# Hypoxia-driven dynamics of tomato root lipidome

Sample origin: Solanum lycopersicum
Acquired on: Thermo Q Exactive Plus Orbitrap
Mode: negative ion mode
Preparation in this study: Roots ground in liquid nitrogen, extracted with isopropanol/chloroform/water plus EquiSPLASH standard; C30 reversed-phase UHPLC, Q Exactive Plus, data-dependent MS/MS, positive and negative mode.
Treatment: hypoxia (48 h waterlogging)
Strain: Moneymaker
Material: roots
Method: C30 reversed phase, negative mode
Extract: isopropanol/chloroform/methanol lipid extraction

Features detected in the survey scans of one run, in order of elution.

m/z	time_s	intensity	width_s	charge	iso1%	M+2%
782.5702	1137	2.6e5	10	1	41	-
256.9062	1137	1.0e5	24	-	-	-
338.8575	1137	7.7e4	19	-	-	-
260.8992	1137	6.8e4	21	-	-	-
198.8636	1137	6.3e4	23	-	-	-
409.8446	1137	5.1e4	43	-	-	-
135.8935	1139	9.5e4	24	-	-	-
837.5882	1139	5.9e4	11	1	73	-
946.6903	1142	6.1e4	10	1	45	-
849.5886	1145	2.4e5	10	1	57	22
956.6130	1145	9.9e4	13	1	71	-
138.0184	1147	3.0e5	315	-	-	-
113.0237	1147	1.7e5	8	-	-	-
796.5860	1147	1.1e5	10	1	53	-
910.6224	1147	8.5e4	11	1	46	-
112.9881	1148	2.1e5	230	-	-	-
146.9219	1150	2.3e5	47	-	-	-
597.1885	1153	3.0e5	74	-	-	-
165.0398	1153	5.2e4	11	-	-	-
919.5001	1155	6.6e4	10	-	-	-
736.5711	1156	6.3e4	10	1	57	-
668.5835	1158	6.6e4	10	-	-	-
294.9503	1158	6.4e4	19	-	-	-
158.8920	1160	1.0e5	11	-	-	-
758.5705	1160	4.9e4	10	-	-	-
112.9802	1161	2.1e5	27	-	-	-
188.8870	1161	1.5e5	193	-	-	-
216.8532	1163	3.6e5	8	-	-	-
259.9005	1163	3.0e5	10	-	-	-
201.8583	1163	1.6e5	8	-	-	-
256.9061	1163	1.6e5	8	-	-	-
115.9151	1163	1.2e5	24	-	-	-
116.9228	1163	9.7e4	18	-	-	-
115.9605	1163	9.6e4	14	-	-	-
159.0405	1163	8.8e4	14	-	-	-
144.9162	1163	8.3e4	11	-	-	-
274.8956	1163	8.1e4	8	-	-	-
198.8636	1163	7.9e4	14	-	-	-
116.9313	1163	7.6e4	13	-	-	-
260.8991	1163	7.5e4	8	-	-	-
146.9378	1163	6.9e4	14	-	-	-
159.9818	1163	6.7e4	64	-	-	-
868.6073	1163	6.6e4	8	1	61	-
144.9793	1163	6.1e4	37	-	-	-
144.9287	1163	5.8e4	10	-	-	-
100.9245	1164	4.6e5	60	-	-	-
158.9813	1164	1.2e5	32	-	-	-
115.9236	1164	1.1e5	117	-	-	-
115.8793	1164	1.0e5	18	-	-	-
872.6382	1164	9.6e4	11	1	51	-
158.9100	1164	9.2e4	19	-	-	-
116.9237	1164	6.5e4	37	-	-	-
854.5913	1166	4.1e5	13	1	55	15
874.6629	1166	2.1e5	13	1	59	16
112.9458	1169	2.0e5	27	-	-	-
158.8920	1169	1.0e5	26	-	-	-
551.1985	1171	2.2e5	101	-	-	-
112.9976	1171	8.5e4	21	-	-	-
203.9403	1171	5.1e4	24	-	-	-
200.8838	1172	7.3e4	31	-	-	-
884.6385	1174	4.1e5	10	1	54	18
437.2055	1174	2.0e5	92	-	-	-
652.5865	1174	1.1e5	6	1	37	-
552.2019	1176	7.3e4	45	-	-	-
112.9801	1177	2.3e5	50	-	-	-
192.8895	1177	8.7e4	119	-	-	-
176.9122	1179	1.2e5	10	-	-	-
113.0230	1180	2.7e5	15	-	-	-
204.8819	1180	7.2e4	77	-	-	-
124.9900	1180	5.9e4	113	-	-	-
161.8929	1182	1.1e5	109	-	-	-
203.8830	1184	7.6e4	77	-	-	-
210.8481	1184	6.0e4	79	-	-	-
160.8916	1185	1.8e5	140	-	-	-
159.8928	1185	1.8e5	198	-	-	-
206.8826	1185	1.1e5	95	-	-	-
158.9677	1187	1.1e5	53	-	-	-
112.9976	1189	1.0e5	26	-	-	-
577.4991	1189	9.9e4	16	1	40	-
145.0494	1190	4.9e5	238	-	-	-
851.6041	1190	2.7e5	11	1	61	19
872.6383	1190	2.7e5	11	1	47	16
112.9449	1190	2.0e5	14	-	-	-
856.6513	1190	1.2e5	10	1	53	-
111.0074	1190	7.5e4	92	-	-	-
341.2400	1192	5.6e4	16	-	-	-
113.0240	1193	1.6e5	8	-	-	-
180.8831	1193	6.9e4	68	-	-	-
115.9607	1193	6.4e4	27	-	-	-
194.8825	1193	5.6e4	113	-	-	-
112.9907	1195	5.5e4	23	-	-	-
208.8480	1195	5.1e4	47	-	-	-
226.9780	1197	5.1e5	69	-	-	-
112.9450	1197	1.9e5	48	-	-	-
182.9877	1197	1.4e5	800	-	-	-
975.6693	1197	1.3e5	8	1	51	-
826.5965	1197	7.3e4	10	-	-	-
858.6649	1197	5.2e4	11	-	-	-
184.8889	1198	1.6e5	199	-	-	-
127.0387	1198	1.2e5	124	-	-	-
